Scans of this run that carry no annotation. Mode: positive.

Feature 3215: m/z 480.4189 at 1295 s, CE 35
182.1138:100 461.9433:63 351.3414:29 348.0327:20 164.8009:19 184.0777:19 183.0993:17 166.0231:17 196.9628:16 463.2566:12 434.1951:11 333.2871:11 304.0364:11 275.1251:10 450.2040:9 317.9841:8 333.9485:8 146.9305:7 460.0659:7 359.9655:6 257.0451:6 460.9823:6 358.1580:6 445.3683:6 188.0343:6 389.3026:6 147.9119:6 406.9270:5 332.0823:5 310.7415:5 436.9533:5 305.9643:5 289.2593:4 290.2619:4 404.2047:3

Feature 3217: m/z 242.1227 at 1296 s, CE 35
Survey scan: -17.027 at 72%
224.0185:100 183.0922:53 196.0037:46 182.1568:27 214.1777:20 224.8923:15 144.0585:13 207.0948:9 84.8793:8 84.0548:8 197.1948:7 178.0807:7 151.9427:7 128.0401:6 163.8872:6 189.0341:5 205.0428:4 211.8178:4 138.0048:4 107.0949:4 115.9572:4 180.1444:4 185.0349:4 212.9713:4 129.9928:4 121.1560:3 167.1105:3 133.9955:3 201.1134:3 106.0934:3 81.9634:3 206.1347:3 172.1557:3 127.0377:2 135.9447:2 222.1484:2

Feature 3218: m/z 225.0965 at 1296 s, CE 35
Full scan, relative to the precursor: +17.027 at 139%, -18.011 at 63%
206.9734:100 118.9786:7 208.9774:5 87.0040:5 120.9573:4 160.8545:4 189.0461:3 208.0501:3 136.8952:2 183.9055:2 179.0160:2 138.9237:2 147.0720:1 132.9847:1 181.0820:1 197.1216:1

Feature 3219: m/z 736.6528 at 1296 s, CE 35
274.8018:100 670.4500:64 699.8969:53 655.2669:46

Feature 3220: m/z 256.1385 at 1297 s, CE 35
239.0347:100 238.0292:64 124.0536:43 155.0221:40 228.1613:22 210.0787:21 130.1082:17 212.0853:14 221.0248:8 202.9478:6 113.9439:6 96.9894:5 215.1197:5 185.1488:4 192.0926:4 208.0316:4 177.9268:4 134.9917:4 199.9994:4 182.9727:3 84.8964:3 100.0544:3 121.0830:3 170.8806:3 219.2134:3 220.1917:3 107.0378:2 194.2457:2 172.1822:2 142.0512:2 191.1030:2 246.8674:2 197.0734:2 180.1670:2 223.8644:2 131.0917:2

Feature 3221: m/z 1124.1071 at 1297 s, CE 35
879.2872:100

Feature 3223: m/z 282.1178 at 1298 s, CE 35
199.9617:100 266.0196:62 264.1751:60 235.9701:53 265.0508:31 237.2640:24 253.9431:15 244.9846:14 150.1163:13 109.0744:13 246.1433:11 163.0462:11 247.0385:10 143.1203:10 235.2216:9 214.0817:9 161.1366:9 132.0677:8 188.7814:8 202.9246:7 153.8941:7 185.2313:7 123.1303:6 196.0144:5 198.0340:5 110.0643:5 176.0914:5 149.1801:5 106.0838:5 174.0309:5 83.0445:5 127.1616:4 191.8608:4 204.8934:4 130.0110:4 268.1607:4

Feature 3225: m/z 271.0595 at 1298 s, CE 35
152.9884:100 203.0335:67 253.1256:38 252.1376:27 229.1717:26 243.1740:23 224.9968:21 230.0312:16 145.0092:15 226.2024:13 210.9881:12 121.0079:11 154.0052:9 147.1314:7 234.2079:7 118.9317:7 163.0815:6 124.9890:5 91.0450:5 192.2470:4 169.1571:4 215.1832:4 206.1012:4 240.2070:4 253.9103:4 244.0024:4 186.9702:4 189.1221:3 235.2074:3 185.2327:3 176.0492:3 181.9684:2 204.1252:2 196.9876:2 109.9958:2 227.2132:2

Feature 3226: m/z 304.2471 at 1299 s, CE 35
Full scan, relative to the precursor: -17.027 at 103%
286.1997:100 287.0188:27 263.0239:15 198.9586:7 257.3148:5 259.1597:5 276.0504:4 260.1107:4 131.9721:4 258.0738:4 294.9484:3 241.2377:3 222.2203:3 171.1802:3 244.9428:2 212.9676:2 141.9966:2 226.9955:2 280.8697:2 273.8966:2 242.0121:2 217.9616:2 238.2576:2 106.0197:2 231.8557:2 122.0250:2 220.9450:2 167.0117:2 212.0135:2 123.0605:2 183.2227:1 248.2256:1 194.0143:1 278.1611:1 202.8019:1 178.1746:1

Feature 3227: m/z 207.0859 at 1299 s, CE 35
151.0319:100 188.9821:85 133.0543:49 145.1081:30 88.9610:27 128.9585:20 146.9518:16 126.9851:9 179.0186:9 110.9548:8 176.1496:5 191.0113:4 123.1620:4 197.8493:4 118.9178:4 106.9743:3 162.9941:3 171.0150:3 175.0022:3 137.1028:3 68.9555:3 83.8869:3 177.0493:2 161.9962:2 99.0517:2 101.0180:2 142.9832:2 165.0423:2 82.9353:2 149.0264:2 164.0358:2 84.9882:1 109.0591:1 135.0406:1 192.0357:1 166.0732:1

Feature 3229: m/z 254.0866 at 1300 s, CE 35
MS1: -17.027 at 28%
236.7563:100 218.8480:98 236.0332:39 210.1098:23 206.0489:6 176.0570:6 194.0683:5 208.0539:4 163.0115:4 233.0864:2 226.0683:2 211.8950:2 146.1422:2 196.1640:2 119.1359:1 189.9820:1 179.9823:1 211.2620:1 192.1655:1 200.1346:1 225.0845:1

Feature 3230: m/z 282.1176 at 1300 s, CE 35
266.1121:100 264.1765:81 199.9773:50 235.9608:48 263.1812:12 222.0919:12 192.0606:12 149.9941:11 173.9919:11 237.0852:11 258.9099:11 267.1776:11 220.0523:11 205.1685:10 221.0412:9 273.1976:9 209.2240:8 253.8370:8 120.1114:7 247.0672:6 265.2695:6 246.1220:6 106.9987:5 196.9072:5 251.2413:5 136.9340:4 217.8580:4 138.9984:4 241.2830:4 169.8581:4 227.2369:3 225.9743:3 133.0055:3 126.1615:3 162.0541:3 140.9156:3

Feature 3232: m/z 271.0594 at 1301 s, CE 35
152.9990:100 203.0702:82 253.1132:46 229.0627:28 243.0534:27 225.0555:26 252.2557:24 229.9818:22 145.0120:13 211.0748:9 187.0516:9 154.1153:8 121.0508:7 118.9751:7 215.0985:6 163.1608:6 254.0387:5 155.1368:4 173.0800:4 217.0606:4 126.8272:4 234.1986:4 109.1025:3 161.0330:3 197.1047:3 131.0271:3 240.2733:3 235.0325:3 224.0766:3 82.9566:3 241.0322:3 226.0825:3 177.0704:3 174.2217:3 189.1232:3 146.9996:3

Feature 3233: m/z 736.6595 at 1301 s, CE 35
603.1127:100

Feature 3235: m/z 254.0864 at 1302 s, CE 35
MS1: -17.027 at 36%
218.8967:100 210.0691:29 208.1448:12 206.1091:9 176.1947:7 163.0908:6 193.8641:4 130.1199:3 226.1511:3 140.0515:3 212.1043:3 187.9627:3 192.0878:2 190.1769:2 197.0315:2 152.9551:2 179.8930:2 164.0091:2 171.9734:2 133.9716:1 145.8772:1 162.1044:1 213.0911:1 167.9584:1 166.0980:1 198.0857:1

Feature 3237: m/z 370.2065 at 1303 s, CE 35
132.0610:100 352.0170:7 324.0827:4 352.9173:4 265.0352:2 314.2787:2 208.0748:2 225.9943:2 307.9732:2 279.9474:1 283.1592:1 182.0455:1 189.9725:1 300.3250:1 288.8582:1 331.0547:1

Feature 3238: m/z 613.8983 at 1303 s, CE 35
568.3918:100 595.1732:99 596.1640:82 432.1838:78 451.3239:63 359.0477:63 484.1403:53 355.2677:49 325.8350:45 516.7303:42 597.5886:34

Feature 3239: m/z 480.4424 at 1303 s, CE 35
181.9810:100 461.8599:72 436.2014:46 462.4888:28 443.9230:26 350.3466:22 167.0929:22 351.1741:22 303.2091:19 382.2858:18 317.9588:17 419.8484:14 379.1114:14 334.0384:13 383.2514:13 348.8868:11 415.2448:11 300.2468:10 403.9181:10 182.9714:10 348.0258:9 332.8964:9 242.0787:9 340.9005:8 407.4428:7 358.9833:7 384.2194:7 305.2189:7 282.1806:6 319.1777:6 164.8742:6 421.2002:6 404.7883:5 308.0121:4 187.0768:4

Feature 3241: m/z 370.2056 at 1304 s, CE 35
132.0760:100 308.2739:5 208.0538:5 310.1680:4 242.2830:4 352.1561:3 334.0758:3 328.2132:3 326.0689:3 356.2596:2 292.8908:2 249.9144:2 258.2970:2 279.8579:1 245.9761:1 352.8590:1 329.2552:1 163.9065:1 172.2088:1 327.1097:1 243.1419:1 249.1948:1

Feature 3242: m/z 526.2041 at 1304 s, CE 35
181.9387:100 184.0880:81 428.1436:57 345.9692:50 183.0860:44 360.8647:37 436.9189:36 481.8418:35 337.8414:29 508.0464:26 365.1992:25 348.3817:22 394.1591:21 350.1917:20 465.7599:20 392.9464:17 304.3621:15 413.3463:14 391.9405:12 397.1515:12 496.1987:12

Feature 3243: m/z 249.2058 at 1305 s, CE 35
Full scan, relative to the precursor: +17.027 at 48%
172.9809:100 114.9175:26 231.0087:22 116.9271:16 174.9776:8 100.9541:7 203.1217:6 191.1171:3 188.9545:3 193.0685:3 207.0974:2 213.1107:2 221.0534:2 132.9573:2 158.9684:1 232.0321:1 232.7757:1 122.8899:1 204.0098:1

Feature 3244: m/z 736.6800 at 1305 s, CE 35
605.3821:100 682.7689:96 661.6447:84 457.2014:80 586.8976:62 473.8686:57 394.0970:46 574.1179:41

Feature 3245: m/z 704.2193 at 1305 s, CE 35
365.0029:100 520.7229:33 347.1286:25 667.8868:23 522.6580:15 218.8186:14 440.8237:13 552.1250:9 632.8116:7 614.8975:7 396.8912:7 526.2820:7 457.4417:6 269.0227:6 414.7751:4 475.1810:4 200.9375:4 329.3816:4 606.0917:3 588.8812:3 375.0598:2

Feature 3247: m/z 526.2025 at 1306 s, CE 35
181.9672:100 164.9252:60 363.8214:52 428.0856:41 436.1233:33 420.1551:32 287.1324:30 276.8483:23 306.0574:21 243.1820:18 240.1474:17 481.8795:17 395.0914:16 350.6512:14 166.9786:13 292.3122:11 321.9652:11 346.1130:10 307.0898:10

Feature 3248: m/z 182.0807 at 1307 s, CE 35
164.9827:100 135.9757:24

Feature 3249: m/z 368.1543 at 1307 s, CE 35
132.0467:100 350.9325:20 237.0895:12 206.0434:12 308.2520:8 321.9645:8 349.2021:7 309.1103:7 221.2515:6 327.1339:6 350.0112:5 322.9969:4 236.1555:4 332.8844:3 353.3142:3 188.1954:2 232.1481:2 238.7805:2 338.0593:2 324.2413:2 142.9742:2 111.1289:2 285.3528:2 339.6911:2 348.1483:2 204.9908:2 154.8972:2 267.8187:2 252.2255:1 159.9766:1 162.0235:1 332.2827:1

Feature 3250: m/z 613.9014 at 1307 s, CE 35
516.0137:100 355.9555:74 484.1707:49 587.6218:48 331.2321:34 597.2205:24 430.6693:20 451.7786:17

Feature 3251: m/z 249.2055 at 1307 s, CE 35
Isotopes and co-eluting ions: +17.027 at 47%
173.0262:100 114.9334:25 231.0429:24 116.8416:8 174.8748:8 202.8396:5 101.0062:4 231.9959:3 221.0360:3 186.9977:3 193.1553:3 189.0510:3 205.0264:2 132.8897:2 161.1019:2 191.0156:2 207.1285:2 240.0081:1 123.1593:1 159.1338:1

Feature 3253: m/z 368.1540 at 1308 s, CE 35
132.0100:100 206.0715:19 323.7384:10 129.9566:8 332.6774:8 350.7013:6 292.9524:5 159.9757:5 237.2047:5 286.2009:4 297.7211:4 340.2414:4 305.9975:4 349.9721:4 327.0888:3 251.2283:3 170.9394:3 188.2173:3 145.8144:3 163.0170:3 299.0195:3 140.8921:3 351.3113:2 277.9867:2 288.2207:2 182.1242:2 233.7603:2 303.9644:2 291.9629:2 324.3576:2 309.2821:1 220.9251:1 268.0999:1 279.9703:1

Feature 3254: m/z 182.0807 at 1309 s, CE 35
164.9388:100 136.0134:24

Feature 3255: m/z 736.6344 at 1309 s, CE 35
718.4907:100 543.8472:66 661.8860:62 418.7166:43 358.2679:36

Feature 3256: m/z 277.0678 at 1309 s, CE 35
235.2305:100 259.0478:13 248.8797:4 230.8861:3 147.9988:2 161.1054:2 260.2089:2 187.8753:1 158.9536:1 177.0368:1 185.9841:1 200.8036:1 188.8541:1

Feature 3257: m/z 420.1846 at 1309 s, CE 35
182.0301:100 164.9453:19 136.0641:9 179.1194:2 401.9865:2 161.9736:2 146.9615:2 273.0045:2 291.1979:1 361.1002:1 295.2317:1 281.1432:1

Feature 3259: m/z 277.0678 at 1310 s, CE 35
235.1477:100 259.0682:15 147.9342:5 231.0291:5 217.1079:3 240.9461:3 260.0938:3 203.1315:3 187.1418:2 249.0521:2 221.0408:2 232.9320:1 207.0660:1

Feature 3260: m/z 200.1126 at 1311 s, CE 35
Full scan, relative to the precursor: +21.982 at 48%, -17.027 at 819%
182.0018:100 183.0537:36 153.9630:18 164.0820:17 159.0443:14 152.1580:11 172.0397:9 128.0585:8 122.0743:7 98.0621:7 135.9831:7 111.9023:6 137.9490:5 110.9806:5 107.9170:5 109.9455:4 146.0580:4 140.1086:4 93.0218:4 70.0565:4 120.9478:4 84.0141:3 129.9630:3 126.0005:3 133.9672:3 84.9668:2 156.0657:2 99.0239:2 124.0500:2 95.0027:2 142.1764:2 81.8854:2 67.9925:2 116.9704:2 134.9796:2 86.0008:1

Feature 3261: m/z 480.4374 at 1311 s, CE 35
182.0910:100 461.8055:34 318.9153:33 166.1560:29 348.1377:29 420.1123:24 463.1478:20 305.7787:17 375.0388:17 382.0115:17 230.0989:17 299.7035:15 382.9467:14 351.0507:14 307.1944:13 444.2818:11 255.2330:9 359.9495:9 463.8656:9 405.4248:8 303.3072:8 420.9106:8 249.0786:7 403.9802:7 433.8732:7 289.3055:6 361.2331:5 390.2744:4

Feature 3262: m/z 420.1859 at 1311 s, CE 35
182.0756:100 164.9782:18 136.0053:11 308.1563:5 402.0582:4 290.3138:3 291.0836:3 146.9627:2 123.0156:2 272.9281:2 374.0836:1 340.3235:1 179.0490:1 384.2152:1

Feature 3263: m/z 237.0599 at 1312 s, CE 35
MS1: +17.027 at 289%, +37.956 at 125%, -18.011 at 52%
191.9933:100 166.1003:98 219.0207:65 209.0101:48 219.9416:46 191.1588:39 167.1115:21 221.1055:18 177.1877:18 180.1083:15 179.0776:12 195.1927:11 163.1564:8 227.9806:7 150.8487:7 146.8525:6 190.1671:5 213.8045:5 173.1410:5 201.1954:5 122.9644:4 181.0614:4 195.9077:4 207.0827:4 175.9729:4 105.0384:4 137.1187:3 152.0300:3 148.0402:3 192.8959:3 101.0763:3 109.1489:2 206.1647:2 98.0297:2 131.1249:2 159.0552:2

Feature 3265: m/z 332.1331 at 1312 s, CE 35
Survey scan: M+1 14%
314.0999:100 170.0759:8 151.9845:6 107.9257:2 135.9337:1

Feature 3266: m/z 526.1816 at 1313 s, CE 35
181.8806:100 508.3068:94 393.3082:64 184.1787:50 490.4719:44 383.7302:43 363.8289:41 183.1505:34 165.0280:25 232.8554:20 334.2967:20 480.0930:19 231.2599:19 234.1890:19 465.0115:15 384.4269:14 237.8156:13

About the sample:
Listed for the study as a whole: Petroselinum crispum, blank sample
Acquired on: LTQ-FT (Thermo Fisher Scientific)
Run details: organism: Petroselinum crispum; tissue: shoot; treatment: greenhouse grown; cultivar: Paramount
Project: LC-MS analysis of parsley
Repository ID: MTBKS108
